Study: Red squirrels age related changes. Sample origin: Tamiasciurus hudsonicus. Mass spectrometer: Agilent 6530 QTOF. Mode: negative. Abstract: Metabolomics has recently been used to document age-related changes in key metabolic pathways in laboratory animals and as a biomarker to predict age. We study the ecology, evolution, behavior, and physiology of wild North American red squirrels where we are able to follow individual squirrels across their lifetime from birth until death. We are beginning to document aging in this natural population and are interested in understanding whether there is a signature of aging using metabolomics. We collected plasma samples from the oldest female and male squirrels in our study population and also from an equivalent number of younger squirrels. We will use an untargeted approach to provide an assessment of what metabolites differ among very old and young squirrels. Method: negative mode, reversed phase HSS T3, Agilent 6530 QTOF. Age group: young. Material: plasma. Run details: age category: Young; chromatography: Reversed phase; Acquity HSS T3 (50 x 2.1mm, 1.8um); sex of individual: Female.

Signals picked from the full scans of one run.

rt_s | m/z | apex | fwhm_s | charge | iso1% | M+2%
1312 | 399.183 | 1.9e3 | 3 | - | - | -
1312 | 58.997 | 1.2e3 | 3 | - | - | -
1312 | 766.276 | 2.0e3 | 4 | 1 | 38 | -
1312 | 516.287 | 1.2e3 | 4 | - | - | -
1312 | 682.245 | 9.7e2 | 3 | - | - | -
1312 | 359.116 | 9.7e2 | 4 | - | - | -
1313 | 429.300 | 5.7e3 | 3 | - | - | -
1313 | 692.272 | 2.8e3 | 4 | 1 | 44 | 19
1313 | 243.195 | 2.0e3 | 5 | - | - | -
1313 | 465.275 | 1.8e3 | 2 | - | - | -
1313 | 497.289 | 1.2e3 | 4 | - | - | -
1313 | 710.240 | 1.2e3 | 2 | 1 | 42 | 51
1313 | 760.259 | 1.1e3 | 4 | 1 | 57 | -
1313 | 882.545 | 1.0e3 | 4 | 1 | 52 | -
1313 | 243.197 | 2.0e3 | 4 | - | - | -
1313 | 299.247 | 1.6e3 | 9 | - | - | -
1313 | 149.995 | 1.1e3 | 4 | - | - | -
1313 | 599.349 | 1.0e3 | 3 | - | - | -
1314 | 542.252 | 3.0e3 | 3 | 1 | 30 | -
1314 | 574.185 | 1.5e3 | 4 | - | - | -
1314 | 532.221 | 1.4e3 | 2 | - | - | -
1314 | 962.503 | 3.1e3 | 3 | 1 | 51 | 22
1314 | 952.475 | 1.8e3 | 3 | - | - | -
1314 | 610.245 | 1.5e3 | 6 | 1 | 35 | -
1314 | 462.178 | 1.5e3 | 4 | - | - | -
1314 | 557.264 | 1.4e3 | 3 | - | - | -
1314 | 954.482 | 1.3e3 | 3 | - | - | -
1315 | 852.470 | 5.8e3 | 3 | 1 | 47 | -
1315 | 506.129 | 5.8e3 | 4 | - | - | -
1315 | 874.453 | 3.1e3 | 3 | 1 | 47 | -
1315 | 497.111 | 2.9e3 | 3 | - | - | -
1315 | 540.040 | 2.4e3 | 3 | - | - | -
1315 | 505.072 | 2.2e3 | 3 | - | - | -
1315 | 492.148 | 2.2e3 | 5 | - | - | -
1315 | 417.171 | 1.8e3 | 3 | - | - | -
1315 | 269.211 | 1.7e3 | 3 | - | - | -
1315 | 331.226 | 1.7e3 | 2 | - | - | -
1315 | 536.090 | 1.6e3 | 3 | - | - | -
1315 | 858.517 | 1.2e3 | 5 | 1 | 55 | -
1315 | 857.326 | 9.8e2 | 2 | - | - | -
1315 | 153.869 | 9.7e2 | 13 | - | - | -
1315 | 513.174 | 5.9e3 | 5 | 1 | 28 | -
1315 | 507.148 | 4.5e3 | 4 | - | - | -
1315 | 498.099 | 3.8e3 | 3 | 1 | 30 | -
1315 | 531.132 | 3.6e3 | 3 | 1 | 44 | -
1315 | 845.374 | 2.5e3 | 3 | 1 | 53 | -
1315 | 697.430 | 2.4e3 | 4 | 1 | 46 | -
1315 | 835.349 | 2.3e3 | 3 | 1 | 56 | 52
1315 | 838.335 | 2.2e3 | 3 | - | - | -
1315 | 517.114 | 2.1e3 | 4 | 1 | 42 | 30
1315 | 538.049 | 2.1e3 | 2 | - | - | -
1315 | 503.073 | 2.1e3 | 2 | - | - | -
1315 | 475.132 | 2.0e3 | 3 | 1 | 28 | -
1315 | 534.095 | 1.8e3 | 3 | - | - | -
1315 | 839.352 | 1.7e3 | 3 | - | - | -
1315 | 397.172 | 1.6e3 | 2 | - | - | -
1315 | 494.116 | 1.6e3 | 4 | - | - | -
1315 | 334.220 | 1.3e3 | 4 | - | - | -
1315 | 913.365 | 1.2e3 | 3 | - | - | -
1315 | 675.358 | 1.2e3 | 4 | - | - | -
1315 | 305.180 | 1.1e3 | 4 | - | - | -
1315 | 162.839 | 1.1e3 | 8 | - | - | -
1315 | 440.197 | 1.0e3 | 4 | - | - | -
1315 | 424.110 | 1.0e3 | 3 | - | - | -
1316 | 503.141 | 2.9e3 | 4 | 1 | 46 | -
1316 | 525.132 | 2.4e3 | 4 | 1 | 26 | 50
1316 | 581.163 | 2.4e3 | 4 | 1 | 27 | -
1316 | 727.447 | 2.1e3 | 3 | 1 | 50 | -
1316 | 422.109 | 1.4e3 | 5 | - | - | -
1316 | 370.213 | 1.3e3 | 3 | - | - | -
1316 | 279.164 | 1.1e3 | 13 | - | - | -
1316 | 771.415 | 9.9e2 | 5 | - | - | -
1316 | 285.243 | 4.0e3 | 4 | 1 | 17 | -
1316 | 369.215 | 3.7e3 | 4 | - | - | -
1316 | 271.227 | 3.4e3 | 4 | 1 | 20 | -
1316 | 305.248 | 2.1e3 | 3 | - | - | -
1316 | 571.133 | 1.3e3 | 5 | - | - | -
1316 | 433.215 | 1.2e3 | 6 | - | - | -
1316 | 385.215 | 1.2e3 | 2 | - | - | -
1317 | 528.288 | 4.3e3 | 7 | 1 | 30 | 44
1317 | 371.224 | 2.3e3 | 3 | 1 | 31 | -
1317 | 606.302 | 2.0e3 | 5 | 1 | 29 | -
1317 | 155.108 | 1.1e3 | 3 | - | - | -
1317 | 431.291 | 2.5e3 | 5 | 1 | 34 | -
1317 | 465.286 | 1.2e3 | 5 | - | - | -
1317 | 401.252 | 1.1e3 | 3 | - | - | -
1318 | 429.301 | 5.5e3 | 3 | 1 | 28 | -
1318 | 433.295 | 3.0e3 | 6 | 1 | 30 | -
1318 | 476.305 | 1.8e3 | 2 | - | - | -
1318 | 311.173 | 1.8e3 | 5 | - | - | -
1318 | 619.290 | 1.5e3 | 8 | - | - | -
1318 | 497.288 | 1.4e3 | 3 | - | - | -
1318 | 242.943 | 1.4e3 | 7 | - | - | -
1318 | 207.836 | 1.1e3 | 5 | - | - | -
1318 | 467.296 | 1.1e3 | 6 | - | - | -
1318 | 479.329 | 1.1e3 | 3 | - | - | -
1318 | 102.951 | 2.0e3 | 3 | - | - | -
1318 | 180.973 | 1.6e3 | 11 | - | - | -
1318 | 164.923 | 1.1e3 | 3 | - | - | -
1319 | 487.304 | 2.9e3 | 4 | 1 | 35 | 22
1319 | 121.905 | 1.3e3 | 10 | - | - | -
1319 | 293.214 | 1.1e3 | 4 | - | - | -
1319 | 201.889 | 9.9e2 | 12 | - | - | -
1319 | 369.220 | 2.4e3 | 4 | - | - | -
1319 | 146.925 | 1.5e3 | 8 | - | - | -
1320 | 768.293 | 2.5e3 | 4 | 1 | 38 | -
1320 | 816.573 | 1.9e3 | 4 | - | - | -
1320 | 692.277 | 1.3e3 | 3 | - | - | -
1320 | 836.281 | 1.2e3 | 4 | - | - | -
1320 | 296.232 | 1.2e3 | 6 | - | - | -
1320 | 897.544 | 1.1e3 | 3 | - | - | -
1320 | 704.242 | 1.1e3 | 7 | 1 | 65 | 48
1320 | 830.263 | 1.0e3 | 3 | 1 | 51 | -
1320 | 694.287 | 3.6e3 | 4 | 1 | 40 | -
1320 | 690.276 | 3.0e3 | 4 | - | - | -
1320 | 712.262 | 1.8e3 | 4 | 1 | 32 | -
1320 | 758.267 | 1.2e3 | 3 | - | - | -
1320 | 225.060 | 1.1e3 | 9 | - | - | -
1320 | 684.265 | 1.1e3 | 6 | 1 | 53 | -
1321 | 279.233 | 1.4e3 | 4 | - | - | -
1321 | 361.239 | 1.9e3 | 6 | 1 | 32 | -
1321 | 165.895 | 1.2e3 | 11 | - | - | -
1321 | 836.539 | 1.2e3 | 4 | - | - | -
1322 | 173.926 | 4.9e3 | 10 | - | - | -
1322 | 317.213 | 3.3e3 | 4 | - | - | -
1322 | 385.116 | 3.0e3 | 3 | - | - | -
1322 | 257.208 | 1.1e3 | 7 | - | - | -
1322 | 225.063 | 1.0e3 | 6 | - | - | -
1322 | 155.001 | 9.7e2 | 12 | - | - | -
1322 | 217.950 | 9.7e2 | 7 | - | - | -
1322 | 544.266 | 5.1e3 | 3 | - | - | -
1322 | 129.936 | 4.6e3 | 10 | - | - | -
1322 | 594.303 | 4.2e3 | 4 | 1 | 35 | -
1322 | 660.262 | 3.4e3 | 4 | 1 | 37 | -
1322 | 314.119 | 3.4e3 | 4 | - | - | -
1322 | 674.276 | 2.9e3 | 4 | 1 | 37 | -
1322 | 392.289 | 2.8e3 | 6 | - | - | -
1322 | 145.926 | 2.1e3 | 15 | - | - | -
1322 | 957.593 | 2.0e3 | 3 | 1 | 58 | 25
1322 | 337.238 | 1.9e3 | 3 | - | - | -
1322 | 953.549 | 1.5e3 | 6 | 1 | 61 | -
1322 | 714.271 | 1.5e3 | 3 | 1 | 31 | 46
1322 | 718.288 | 1.3e3 | 3 | - | - | -
1322 | 598.249 | 1.2e3 | 3 | - | - | -
1323 | 381.260 | 4.1e3 | 7 | 1 | 24 | -
1323 | 163.897 | 3.7e3 | 12 | - | - | -
1323 | 602.301 | 3.2e3 | 3 | - | - | -
1323 | 646.289 | 3.2e3 | 4 | 1 | 34 | 48
1323 | 119.908 | 3.0e3 | 11 | - | - | -
1323 | 724.304 | 2.7e3 | 5 | 1 | 37 | -
1323 | 369.230 | 2.1e3 | 5 | - | - | -
1323 | 604.299 | 1.7e3 | 4 | - | - | -
1323 | 680.308 | 1.6e3 | 4 | 1 | 42 | -
1323 | 662.287 | 1.5e3 | 4 | - | - | -
1323 | 534.240 | 1.2e3 | 4 | 1 | 44 | -
1323 | 792.287 | 1.0e3 | 3 | - | - | -
1323 | 450.334 | 4.4e3 | 3 | - | - | -
1323 | 215.033 | 1.6e3 | 12 | - | - | -
1323 | 584.278 | 1.2e3 | 4 | - | - | -
1323 | 101.024 | 1.2e3 | 43 | - | - | -
1323 | 981.594 | 1.1e3 | 3 | 1 | 71 | -
1323 | 977.566 | 1.1e3 | 2 | - | - | -
1323 | 303.233 | 1.0e3 | 7 | - | - | -
1324 | 568.267 | 5.1e3 | 3 | 1 | 37 | -
1324 | 558.240 | 2.0e3 | 3 | 1 | 32 | 41
1324 | 600.207 | 1.7e3 | 3 | 1 | 46 | -
1324 | 452.333 | 1.7e3 | 3 | - | - | -
1324 | 307.155 | 1.6e3 | 3 | - | - | -
1324 | 498.320 | 1.5e3 | 4 | - | - | -
1324 | 438.265 | 1.2e3 | 3 | - | - | -
1324 | 552.325 | 2.1e3 | 3 | 1 | 53 | -
1324 | 592.270 | 2.1e3 | 3 | 1 | 44 | -
1324 | 205.840 | 1.3e3 | 4 | - | - | -
1325 | 128.950 | 2.0e3 | 14 | - | - | -
1325 | 146.926 | 1.4e3 | 8 | - | - | -
1325 | 115.921 | 1.0e3 | 12 | - | - | -
1325 | 389.254 | 2.3e3 | 4 | 1 | 35 | -
1325 | 407.286 | 1.9e3 | 4 | 1 | 33 | -
1325 | 279.163 | 1.8e3 | 8 | - | - | -
1325 | 164.925 | 1.4e3 | 6 | - | - | -
1325 | 192.928 | 1.3e3 | 13 | - | - | -
1325 | 469.313 | 1.2e3 | 3 | - | - | -
1326 | 131.944 | 5.0e3 | 15 | - | - | -
1326 | 98.939 | 1.7e3 | 13 | - | - | -
1326 | 389.161 | 1.1e3 | 4 | - | - | -
1326 | 309.174 | 3.3e3 | 21 | - | - | -
1326 | 379.267 | 2.0e3 | 7 | - | - | -
1326 | 435.306 | 1.2e3 | 2 | - | - | -
1327 | 700.307 | 5.7e3 | 2 | 1 | 41 | -
1327 | 349.238 | 3.7e3 | 3 | - | - | -
1327 | 694.288 | 3.0e3 | 3 | 1 | 42 | -
1327 | 269.212 | 2.5e3 | 3 | - | - | -
1327 | 624.289 | 2.5e3 | 2 | - | - | -
1327 | 365.232 | 2.1e3 | 5 | - | - | -
1327 | 768.291 | 2.0e3 | 2 | - | - | -
1327 | 832.572 | 1.9e3 | 2 | - | - | -
1327 | 690.276 | 1.9e3 | 2 | - | - | -
1327 | 712.263 | 1.7e3 | 4 | 1 | 43 | -
1327 | 762.277 | 1.3e3 | 2 | - | - | -
1327 | 161.045 | 1.1e3 | 14 | - | - | -
